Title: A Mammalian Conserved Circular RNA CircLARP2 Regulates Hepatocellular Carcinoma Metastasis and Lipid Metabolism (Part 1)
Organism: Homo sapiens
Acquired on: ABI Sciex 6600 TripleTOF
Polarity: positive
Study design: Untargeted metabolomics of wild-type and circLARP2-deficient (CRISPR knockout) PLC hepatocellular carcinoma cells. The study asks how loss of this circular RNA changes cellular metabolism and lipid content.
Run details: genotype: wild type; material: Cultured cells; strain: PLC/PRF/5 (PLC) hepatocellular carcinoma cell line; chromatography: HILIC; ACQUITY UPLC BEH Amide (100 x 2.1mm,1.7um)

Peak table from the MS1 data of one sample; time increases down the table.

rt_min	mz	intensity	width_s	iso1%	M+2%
8.87	1072.958	3.5e3	4	-	-
8.87	1073.582	2.7e3	3	-	-
8.87	298.187	8.5e3	2	-	-
8.87	780.972	8.0e3	3	-	-
8.87	858.770	7.4e3	4	-	-
8.87	715.727	7.3e3	4	82	-
8.87	858.687	5.3e3	4	-	-
8.87	1073.344	4.5e3	3	-	-
8.87	1076.088	3.8e3	2	-	-
8.87	782.878	3.1e3	4	-	-
8.87	782.896	3.1e3	2	-	-
8.87	858.569	2.5e3	5	-	-
8.88	343.142	9.7e3	3	-	-
8.88	232.168	9.4e3	12	-	-
8.88	401.142	6.1e3	12	-	-
8.88	781.067	5.6e3	4	-	-
8.88	296.115	5.6e3	29	-	-
8.88	858.670	5.3e3	5	-	-
8.88	369.141	4.6e3	8	19	-
8.88	1073.082	4.5e3	4	-	-
8.88	1073.101	4.3e3	3	-	-
8.88	662.594	3.5e3	2	-	-
8.88	72.080	3.3e3	14	-	-
8.88	717.892	3.3e3	2	-	-
8.88	613.153	3.0e3	2	-	-
8.88	1073.843	2.7e3	2	-	-
8.89	349.240	3.3e3	14	-	-
8.89	858.869	7.6e3	5	-	-
8.89	954.311	4.9e3	5	-	-
8.89	860.964	2.4e3	3	-	-
8.89	111.073	2.3e3	7	-	-
8.90	1073.476	5.0e3	3	-	-
8.90	660.821	4.3e3	3	-	-
8.90	1073.202	3.7e3	2	-	-
8.90	111.091	2.9e3	21	-	-
8.90	1076.205	2.6e3	4	-	-
8.91	858.968	4.5e3	2	-	-
8.91	859.076	4.4e3	7	-	-
8.91	954.068	4.3e3	2	-	-
8.91	660.980	4.3e3	1	-	-
8.92	264.051	3.8e3	3	21	-
8.92	428.033	3.3e3	7	-	-
8.93	263.048	6.7e3	3	-	-
8.93	157.078	4.4e3	3	-	-
8.93	326.014	3.1e3	8	-	-
8.94	241.027	3.1e3	3	-	-
8.95	670.359	3.6e3	7	78	-
8.96	685.276	7.9e3	8	35	17
8.96	157.059	5.6e3	22	-	-
8.96	242.642	2.7e3	6	-	-
8.96	147.112	7.5e3	10	-	-
8.96	447.579	6.0e3	11	-	-
8.96	222.029	3.1e3	6	-	-
8.96	858.973	2.3e3	1	-	-
8.97	207.055	2.4e3	4	-	-
8.97	656.852	2.8e3	11	-	-
8.99	298.185	8.6e3	24	-	-
8.99	158.092	3.4e3	2	-	-
8.99	447.245	7.0e3	16	-	-
8.99	157.079	4.2e3	15	-	-
8.99	348.066	2.9e3	11	-	-
8.99	428.038	2.6e3	5	-	-
8.99	205.083	2.3e3	2	-	-
9.00	343.144	1.5e4	23	-	-
9.00	670.367	4.4e3	9	-	-
9.00	656.350	3.7e3	21	-	-
9.00	858.777	3.3e3	1	-	-
9.00	344.143	2.5e3	3	-	-
9.00	437.900	5.9e3	7	-	-
9.00	189.155	4.1e3	3	-	-
9.00	438.241	4.0e3	2	-	-
9.01	401.144	6.4e3	9	-	-
9.01	264.048	3.5e3	13	-	-
9.01	232.168	8.7e3	10	-	-
9.01	166.062	3.6e3	22	-	-
9.02	188.174	1.8e4	32	11	-
9.02	583.214	2.5e3	2	-	-
9.02	303.182	2.5e3	3	-	-
9.03	149.022	5.7e3	25	-	-
9.04	263.050	6.0e3	14	-	-
9.04	171.148	3.6e3	17	-	-
9.04	348.071	2.5e3	3	-	-
9.04	70.064	3.9e3	8	-	-
9.04	223.072	5.5e3	9	-	-
9.04	249.054	2.4e3	2	-	-
9.05	438.233	4.0e3	9	-	-
9.05	74.096	3.3e3	25	-	-
9.06	170.090	1.2e4	2	-	-
9.06	355.152	5.0e3	4	-	-
9.06	437.904	4.6e3	12	-	-
9.06	326.014	3.2e3	7	-	-
9.06	428.033	2.6e3	21	-	-
9.07	189.132	2.5e3	6	-	-
9.07	389.118	4.7e3	4	-	-
9.07	251.094	2.4e3	9	-	-
9.07	205.152	9.8e3	5	-	-
9.07	343.645	4.3e3	7	-	-
9.07	258.112	3.3e3	4	-	-
9.07	249.052	3.3e3	13	-	-
9.07	338.340	2.9e3	7	-	-
9.07	158.090	2.7e3	6	-	-
9.08	343.641	4.1e3	5	-	-
9.08	242.640	3.5e3	3	-	-
9.09	298.096	8.0e3	21	-	-
9.09	438.239	3.5e3	3	-	-
9.09	170.090	1.2e4	2	-	-
9.09	405.006	3.2e3	38	-	-
9.09	194.116	2.5e3	5	-	-
9.11	183.506	4.2e3	6	10	-
9.11	83.060	2.8e3	54	-	-
9.11	222.031	3.5e3	6	-	-
9.11	123.055	2.3e3	9	-	-
9.12	205.154	7.5e3	20	-	-
9.12	401.141	6.4e3	19	-	-
9.12	206.052	1.5e4	2	-	-
9.12	686.279	3.7e3	15	-	-
9.12	223.075	3.1e3	4	-	-
9.14	157.060	5.6e3	5	-	-
9.14	111.054	2.6e3	16	-	-
9.14	205.085	3.2e3	11	-	-
9.14	360.187	2.4e3	19	-	-
9.15	389.119	4.3e3	12	18	-
9.15	250.092	1.7e4	26	-	-
9.15	176.121	7.4e3	46	-	-
9.15	186.077	7.7e3	24	10	-
9.15	146.982	2.3e3	3	-	-
9.16	447.579	3.3e3	2	-	-
9.16	438.236	3.0e3	8	-	-
9.16	222.027	3.6e3	14	-	-
9.17	670.358	2.4e3	4	-	-
9.18	447.247	4.1e3	8	-	-
9.18	258.112	3.5e3	2	-	-
9.18	205.088	2.6e3	1	-	-
9.19	298.185	7.3e3	11	-	-
9.19	343.645	3.6e3	14	-	-
9.19	656.348	2.4e3	10	85	-
9.19	223.073	4.1e3	15	-	-
9.20	359.185	8.2e3	26	18	-
9.20	183.507	3.9e3	25	-	-
9.20	171.150	2.8e3	2	12	-
9.20	264.051	2.4e3	5	-	-
9.21	86.097	4.3e3	3	-	-
9.21	166.064	2.4e3	2	-	-
9.22	146.981	2.9e3	8	-	-
9.22	124.086	6.5e3	66	-	-
9.22	355.151	6.0e3	12	-	-
9.22	686.280	2.6e3	12	-	-
9.23	157.060	5.1e3	30	-	-
9.24	258.108	4.3e3	14	-	-
9.24	74.096	3.7e3	37	-	-
9.27	116.070	3.8e3	31	-	-
9.29	157.078	4.0e3	6	-	-
9.29	249.054	2.6e3	4	-	-
9.29	242.642	2.5e3	4	-	-
9.29	447.246	3.1e3	6	-	-
9.30	251.096	3.1e3	10	-	-
9.30	218.184	2.6e3	5	-	-
9.30	166.061	2.5e3	12	-	-
9.31	326.012	2.3e3	16	-	-
9.32	296.111	3.9e3	1	21	-
9.32	123.054	2.6e3	22	-	-
9.32	188.174	1.6e4	18	-	-
9.32	263.052	5.6e3	16	-	-
9.32	298.188	6.5e3	3	-	-
9.32	349.242	4.0e3	38	24	-
9.34	158.092	3.1e3	18	-	-
9.34	205.087	2.8e3	8	-	-
9.35	222.029	3.6e3	14	-	-
9.35	389.119	3.0e3	7	-	-
9.35	264.048	2.3e3	13	-	-
9.36	348.068	3.0e3	30	-	-
9.36	338.339	2.7e3	13	-	-
9.37	158.165	3.0e3	29	-	-
9.37	72.080	9.2e3	34	-	-
9.38	250.092	1.4e4	17	-	-
9.38	146.981	2.3e3	16	-	-
9.38	158.091	3.3e3	18	13	-
9.39	147.112	3.8e3	17	-	-
9.41	343.643	3.0e3	6	-	-
9.41	296.115	3.7e3	18	12	-
9.41	205.153	6.5e3	4	-	-
9.41	111.054	2.4e3	27	-	-
9.42	355.153	5.4e3	8	-	-
9.42	368.139	3.4e3	9	-	-
9.42	298.094	6.3e3	15	-	-
9.42	203.150	4.3e3	4	-	-
9.42	218.185	2.9e3	18	-	-
9.42	258.108	3.6e3	11	-	-
9.42	104.107	2.9e3	2	-	-
9.43	298.186	7.0e3	14	-	-
9.43	171.148	3.3e3	17	-	-
9.44	343.143	7.3e3	10	-	-
9.48	157.079	3.2e3	12	-	-
9.48	427.097	3.9e3	3	-	-
9.48	686.280	2.6e3	12	-	-
9.49	98.983	3.0e3	10	-	-
9.50	389.118	2.7e3	8	-	-
9.50	359.186	5.7e3	8	-	-
9.51	188.174	1.7e4	18	-	-
9.51	389.125	2.7e3	3	-	-
9.51	205.154	5.7e3	9	-	-
9.51	223.073	3.8e3	8	-	-
9.52	258.111	3.5e3	4	-	-
9.53	203.150	3.8e3	8	-	-
9.55	263.051	4.5e3	5	-	-
9.55	222.026	2.6e3	9	-	-
9.55	401.139	5.2e3	6	22	-
9.55	171.149	3.4e3	12	16	-
9.55	84.080	2.9e3	10	-	-
9.55	98.982	2.5e3	8	-	-
9.55	104.106	2.3e3	9	-	-
9.56	355.152	5.7e3	13	-	-
9.56	427.100	3.2e3	6	-	-
9.57	401.144	4.8e3	6	-	-
9.57	249.051	2.6e3	5	-	-
9.58	157.078	2.8e3	12	-	-
9.59	339.346	2.3e3	2	-	-
9.62	339.341	2.5e3	9	-	-
9.70	622.024	4.0e3	26	17	-
9.71	155.973	2.3e3	4	-	-
9.72	111.091	3.7e3	63	-	-
10.35	279.158	2.8e3	61	-	-
10.49	274.273	9.1e3	61	-	-
11.02	217.106	2.7e3	74	-	-
11.04	321.313	2.4e3	56	-	-
11.13	310.309	3.6e3	80	26	-
11.34	217.106	2.8e3	21	-	-
